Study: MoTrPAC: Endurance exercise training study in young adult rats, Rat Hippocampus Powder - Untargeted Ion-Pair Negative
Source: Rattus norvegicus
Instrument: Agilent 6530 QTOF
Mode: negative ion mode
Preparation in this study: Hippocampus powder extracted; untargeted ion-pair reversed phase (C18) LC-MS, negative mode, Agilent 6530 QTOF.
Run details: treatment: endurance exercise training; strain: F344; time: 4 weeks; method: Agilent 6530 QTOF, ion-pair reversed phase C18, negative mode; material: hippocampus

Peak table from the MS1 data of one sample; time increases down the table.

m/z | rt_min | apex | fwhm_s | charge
812.937 | 2.05 | 1.1e3 | 5 | -
252.967 | 2.05 | 1.1e3 | 8 | -
463.013 | 2.06 | 2.9e3 | 19 | -
381.010 | 2.06 | 1.9e3 | 19 | -
539.009 | 2.06 | 1.8e3 | 10 | -
299.007 | 2.06 | 1.5e3 | 27 | -
554.993 | 2.06 | 1.3e3 | 10 | -
408.960 | 2.06 | 1.2e3 | 11 | -
556.972 | 2.08 | 2.3e3 | 19 | -
250.973 | 2.08 | 1.6e3 | 9 | -
492.957 | 2.08 | 1.6e3 | 13 | -
674.937 | 2.08 | 1.2e3 | 8 | -
143.992 | 2.08 | 1.2e3 | 24 | -
654.958 | 2.08 | 1.2e3 | 4 | -
736.951 | 2.08 | 1.1e3 | 10 | -
1038.934 | 2.10 | 1.9e3 | 44 | -
562.989 | 2.11 | 1.6e3 | 22 | -
415.148 | 2.16 | 1.3e3 | 7 | -
595.119 | 2.16 | 1.2e3 | 8 | -
540.107 | 2.16 | 1.2e3 | 7 | -
180.067 | 2.18 | 3.7e3 | 10 | -
497.153 | 2.18 | 1.3e3 | 10 | -
486.222 | 2.20 | 2.4e3 | 9 | -
491.136 | 2.20 | 2.3e3 | 9 | -
568.224 | 2.20 | 1.9e3 | 7 | -
562.206 | 2.20 | 1.8e3 | 8 | -
480.204 | 2.20 | 1.8e3 | 11 | -
215.065 | 2.20 | 1.7e3 | 19 | -
383.126 | 2.20 | 1.6e3 | 4 | -
436.245 | 2.20 | 1.5e3 | 4 | -
250.952 | 2.20 | 1.4e3 | 10 | -
409.129 | 2.21 | 2.8e3 | 8 | -
333.143 | 2.21 | 2.5e3 | 10 | -
376.099 | 2.21 | 1.7e3 | 22 | -
512.226 | 2.21 | 1.4e3 | 4 | -
338.056 | 2.21 | 1.3e3 | 9 | -
509.103 | 2.21 | 1.1e3 | 9 | -
605.162 | 2.23 | 1.7e3 | 7 | -
530.188 | 2.23 | 1.6e3 | 5 | -
236.003 | 2.23 | 1.2e3 | 12 | -
549.054 | 2.23 | 1.1e3 | 13 | -
620.119 | 2.23 | 1.1e3 | 8 | -
325.041 | 2.25 | 1.3e3 | 7 | -
982.021 | 2.28 | 1.4e3 | 28 | -
634.063 | 2.30 | 1.4e3 | 10 | -
528.068 | 2.31 | 1.7e3 | 22 | -
424.137 | 2.33 | 3.7e3 | 6 | -
452.083 | 2.33 | 2.3e3 | 27 | -
470.056 | 2.33 | 2.2e3 | 18 | -
628.042 | 2.33 | 2.0e3 | 19 | -
781.117 | 2.33 | 1.6e3 | 14 | -
705.129 | 2.33 | 1.4e3 | 15 | -
458.102 | 2.33 | 1.3e3 | 15 | -
540.099 | 2.33 | 1.3e3 | 4 | -
306.054 | 2.33 | 1.1e3 | 9 | -
541.130 | 2.35 | 2.6e3 | 8 | -
370.080 | 2.35 | 2.3e3 | 21 | -
623.131 | 2.35 | 2.0e3 | 20 | -
595.338 | 2.35 | 1.6e3 | 7 | -
699.115 | 2.35 | 1.5e3 | 25 | -
423.081 | 2.35 | 1.5e3 | 7 | -
705.138 | 2.35 | 1.4e3 | 13 | -
583.154 | 2.35 | 1.3e3 | 15 | -
284.166 | 2.35 | 1.2e3 | 7 | -
441.153 | 2.36 | 4.6e3 | 9 | -
625.201 | 2.36 | 4.5e3 | 11 | 1
478.142 | 2.36 | 4.4e3 | 12 | -
130.944 | 2.36 | 3.7e3 | 23 | -
518.246 | 2.36 | 3.6e3 | 9 | -
365.170 | 2.36 | 3.3e3 | 12 | -
130.088 | 2.36 | 3.1e3 | 9 | -
543.198 | 2.36 | 2.6e3 | 9 | -
594.230 | 2.36 | 2.5e3 | 9 | -
459.126 | 2.36 | 2.3e3 | 12 | -
565.184 | 2.36 | 2.2e3 | 8 | -
612.201 | 2.36 | 2.1e3 | 10 | -
490.097 | 2.36 | 2.1e3 | 10 | -
694.205 | 2.36 | 1.7e3 | 9 | -
377.122 | 2.36 | 1.7e3 | 9 | -
325.985 | 2.36 | 1.6e3 | 8 | -
725.176 | 2.36 | 1.5e3 | 9 | -
687.158 | 2.36 | 1.5e3 | 11 | -
607.293 | 2.36 | 1.4e3 | 4 | -
878.259 | 2.36 | 1.3e3 | 4 | -
446.067 | 2.36 | 1.3e3 | 14 | -
461.123 | 2.36 | 1.3e3 | 6 | -
708.311 | 2.36 | 1.2e3 | 5 | -
614.202 | 2.36 | 1.2e3 | 8 | -
741.138 | 2.36 | 1.2e3 | 6 | -
747.306 | 2.36 | 1.1e3 | 6 | -
381.179 | 2.36 | 1.1e3 | 8 | -
561.171 | 2.38 | 4.8e3 | 8 | 1
696.275 | 2.38 | 3.3e3 | 8 | 1
589.319 | 2.38 | 3.3e3 | 7 | -
447.173 | 2.38 | 3.3e3 | 11 | -
600.250 | 2.38 | 2.5e3 | 9 | -
524.265 | 2.38 | 2.1e3 | 7 | -
665.303 | 2.38 | 2.0e3 | 7 | -
649.190 | 2.38 | 1.7e3 | 10 | -
523.056 | 2.38 | 1.5e3 | 10 | -
